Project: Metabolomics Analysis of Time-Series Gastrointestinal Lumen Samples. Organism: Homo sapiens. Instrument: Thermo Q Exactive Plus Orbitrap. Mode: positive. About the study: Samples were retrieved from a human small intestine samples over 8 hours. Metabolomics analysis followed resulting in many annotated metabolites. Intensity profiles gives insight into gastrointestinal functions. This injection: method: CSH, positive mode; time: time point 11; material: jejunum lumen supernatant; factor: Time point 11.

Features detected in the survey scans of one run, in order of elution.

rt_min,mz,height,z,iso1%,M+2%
8.25,1272.1332,8.2e5,1,88,34
8.25,670.6378,8.0e5,1,53,13
8.25,1037.8409,4.7e5,1,63,22
8.25,664.5386,4.0e5,-,-,-
8.25,715.5489,3.8e5,1,45,-
8.25,726.6999,3.6e5,1,44,-
8.25,214.1095,3.4e5,-,-,-
8.25,712.6843,2.8e5,1,50,-
8.25,350.2556,1.8e5,-,-,-
8.25,359.3286,1.3e5,-,-,-
8.25,341.3067,1.2e5,-,-,-
8.25,625.5789,1.2e5,-,-,-
8.26,279.2332,3.0e5,1,18,-
8.26,397.3804,1.4e5,-,-,-
8.27,783.5356,1.4e5,1,33,-
8.28,291.2442,1.3e5,-,-,-
8.28,227.9562,1.2e5,-,-,-
8.28,139.1235,8.0e5,-,-,-
8.28,214.0302,5.3e5,-,-,-
8.28,214.1062,4.8e5,-,-,-
8.28,665.5384,1.4e5,-,-,-
8.29,663.5354,8.5e5,-,-,-
8.29,650.5708,1.4e5,-,-,-
8.29,180.1026,1.4e5,-,-,-
8.29,422.3279,1.4e5,-,-,-
8.29,823.6456,1.3e5,1,30,-
8.31,159.0272,1.5e5,-,-,-
8.33,214.1496,7.4e5,-,-,-
8.33,198.1967,1.3e5,-,-,-
8.34,218.1523,1.2e5,-,-,-
8.34,469.3310,1.2e5,-,-,-
8.35,218.0853,1.6e5,-,-,-
8.35,197.1682,1.3e5,-,-,-
8.37,142.0043,3.6e5,-,-,-
8.37,158.0199,1.3e5,-,-,-
8.37,140.9978,1.2e5,-,-,-
8.37,214.0334,7.2e5,-,-,-
8.37,214.1062,5.0e5,-,-,-
8.37,214.9577,1.7e5,-,-,-
8.37,213.2286,1.6e5,-,-,-
8.37,354.8961,1.5e5,-,-,-
8.39,617.5508,1.2e5,-,-,-
8.40,672.6293,4.1e5,1,46,-
8.40,142.0044,3.8e5,-,-,-
8.40,650.6476,3.0e5,1,38,-
8.40,198.1782,2.5e5,-,-,-
8.40,304.2623,1.4e5,-,-,-
8.41,214.1457,7.3e5,-,-,-
8.41,880.7233,1.3e5,1,87,-
8.42,214.1164,1.6e5,-,-,-
8.45,837.6619,7.5e5,-,-,-
8.45,804.5498,2.6e5,-,-,-
8.46,153.1392,2.5e5,-,-,-
8.46,832.7060,1.6e5,1,30,-
8.47,196.1809,1.6e5,-,-,-
8.47,398.8992,1.3e5,-,-,-
8.47,268.2283,1.2e5,-,-,-
8.48,838.6650,3.8e5,1,31,-
8.50,536.4397,1.8e5,-,-,-
8.50,196.1599,1.7e5,-,-,-
8.50,178.1235,1.3e5,-,-,-
8.50,913.7504,1.2e5,-,-,-
8.51,214.0713,3.5e5,-,-,-
8.51,196.1804,1.5e5,-,-,-
8.51,885.7196,1.2e5,-,-,-
8.53,214.1131,1.9e5,-,-,-
8.54,863.6775,6.4e5,1,58,20
8.54,214.9579,1.5e5,-,-,-
8.54,196.1807,1.8e5,-,-,-
8.54,213.2285,1.6e5,-,-,-
8.55,864.7290,1.8e5,1,53,-
8.55,214.0646,1.6e5,-,-,-
8.56,817.6144,2.7e5,1,74,-
8.56,198.1970,1.3e5,-,-,-
8.57,180.1026,1.3e5,-,-,-
8.58,692.8374,1.3e5,-,-,-
8.60,980.2829,4.8e5,1,93,96
8.60,198.1775,3.0e5,-,-,-
8.60,1008.2950,1.5e5,1,79,62
8.60,1007.2926,1.2e5,-,-,-
8.60,524.8456,1.2e5,-,-,-
8.62,158.0200,1.4e5,-,-,-
8.63,214.1461,7.1e5,-,-,-
8.63,385.3806,1.3e5,-,-,-
8.63,490.8718,1.4e5,-,-,-
8.66,398.8992,1.2e5,-,-,-
8.68,214.1492,7.7e5,-,-,-
8.68,841.6939,4.5e5,1,31,-
8.68,795.6318,3.6e5,1,43,13
8.68,839.6709,2.2e5,-,-,-
8.68,237.0770,1.4e5,-,-,-
8.69,819.6209,3.8e5,1,34,-
8.69,834.5918,2.3e5,1,47,-
8.69,196.1597,1.6e5,-,-,-
8.69,158.0199,1.2e5,-,-,-
8.70,195.1866,1.3e5,-,-,-
8.71,840.6908,7.4e5,-,-,-
8.71,743.5978,2.6e5,1,51,-
8.71,882.7368,2.0e5,1,88,49
8.71,897.7560,1.9e5,-,-,-
8.72,142.0043,3.6e5,-,-,-
8.72,833.5877,3.6e5,-,-,-
8.72,896.7521,1.9e5,-,-,-
8.73,196.1602,1.4e5,-,-,-
8.73,196.1809,1.7e5,-,-,-
8.73,214.1175,1.6e5,-,-,-
8.74,291.2331,7.3e5,1,22,-
8.74,214.0302,6.0e5,-,-,-
8.74,214.1447,5.7e5,-,-,-
8.76,196.1620,1.4e5,-,-,-
8.76,180.1027,1.4e5,-,-,-
8.78,771.6076,2.2e5,1,57,-
8.78,787.5816,1.5e5,1,62,-
8.79,150.0273,2.1e5,-,-,-
8.79,214.0342,7.4e5,-,-,-
8.79,142.0044,3.5e5,-,-,-
8.79,198.1787,1.9e5,-,-,-
8.80,214.0647,1.7e5,-,-,-
8.80,214.0578,1.2e5,-,-,-
8.81,159.0271,1.4e5,-,-,-
8.82,378.2995,1.3e5,-,-,-
8.84,213.2289,2.0e5,-,-,-
8.85,142.0043,3.3e5,-,-,-
8.85,131.1634,8.5e5,-,-,-
8.86,774.6274,5.3e5,1,32,-
8.86,297.2632,1.4e5,-,-,-
8.87,789.5980,7.0e5,1,65,-
8.87,478.8459,1.5e5,-,-,-
8.87,768.6687,1.5e5,-,-,-
8.88,214.1129,1.4e5,-,-,-
8.89,198.1776,2.9e5,-,-,-
8.89,144.1753,2.1e5,-,-,-
8.89,675.5920,1.6e5,-,-,-
8.89,772.6155,1.7e5,-,-,-
8.90,692.8373,1.4e5,-,-,-
8.90,602.8622,1.4e5,-,-,-
8.91,196.1624,1.4e5,-,-,-
8.91,197.1682,1.3e5,-,-,-
8.93,214.1484,7.4e5,-,-,-
8.93,135.1021,6.2e5,-,-,-
8.93,214.1166,1.5e5,-,-,-
8.94,214.0298,5.0e5,-,-,-
8.94,744.8549,1.2e5,-,-,-
8.97,410.8579,1.5e5,-,-,-
8.98,159.0272,1.3e5,-,-,-
8.99,258.1508,1.9e5,-,-,-
9.00,214.1445,5.7e5,-,-,-
9.01,196.1824,1.4e5,-,-,-
9.01,533.5287,3.6e5,1,39,-
9.02,469.3308,1.3e5,-,-,-
9.02,158.0199,1.2e5,-,-,-
9.03,1055.3032,4.0e5,1,94,52
9.03,1054.3025,3.4e5,-,-,-
9.03,865.6924,1.3e5,1,45,-
9.04,142.0044,4.0e5,-,-,-
9.04,769.6924,1.9e5,-,-,-
9.04,214.0680,1.6e5,-,-,-
9.04,692.8376,1.5e5,-,-,-
9.05,767.6691,2.4e5,-,-,-
9.05,196.1600,1.6e5,-,-,-
9.05,214.0642,1.4e5,-,-,-
9.05,824.7511,1.2e5,-,-,-
9.06,768.6910,3.2e5,-,-,-
9.07,761.5879,5.0e5,1,42,19
9.07,810.7369,3.3e5,1,43,-
9.07,302.1417,1.4e5,-,-,-
9.08,139.1235,7.2e5,-,-,-
9.08,140.9979,1.2e5,-,-,-
9.09,214.0339,7.7e5,1,13,-
9.09,315.2307,2.4e5,1,16,-
9.11,743.6333,1.2e5,1,43,-
9.12,214.0613,1.5e5,-,-,-
9.13,198.1965,1.3e5,-,-,-
9.15,227.2075,1.7e5,-,-,-
9.16,142.0044,3.6e5,-,-,-
9.17,214.1162,2.1e5,-,-,-
9.17,321.2608,1.2e5,-,-,-
9.18,158.0199,1.2e5,-,-,-
9.18,430.2452,3.0e5,-,-,-
9.18,626.3510,1.2e5,-,-,-
9.19,142.0043,3.5e5,-,-,-
9.19,138.0920,1.2e5,-,-,-
9.23,213.2286,1.7e5,-,-,-
9.23,214.9578,1.6e5,-,-,-
9.23,352.2474,1.4e5,-,-,-
9.24,142.0044,4.1e5,-,-,-
9.24,214.0714,3.7e5,-,-,-
9.24,159.0273,1.2e5,-,-,-
9.24,214.1096,3.4e5,-,-,-
9.25,214.0679,2.6e5,-,-,-
9.26,214.0646,1.5e5,-,-,-
9.27,187.0583,2.7e5,-,-,-
9.27,841.6147,2.5e5,1,48,-
9.27,214.1488,7.2e5,-,-,-
9.27,857.5874,1.2e5,1,73,-
9.30,214.1512,4.0e5,-,-,-
9.31,220.0519,1.6e5,-,-,-
9.32,159.0273,1.4e5,-,-,-
9.33,804.5502,2.7e5,-,-,-
9.33,252.0468,1.9e5,-,-,-
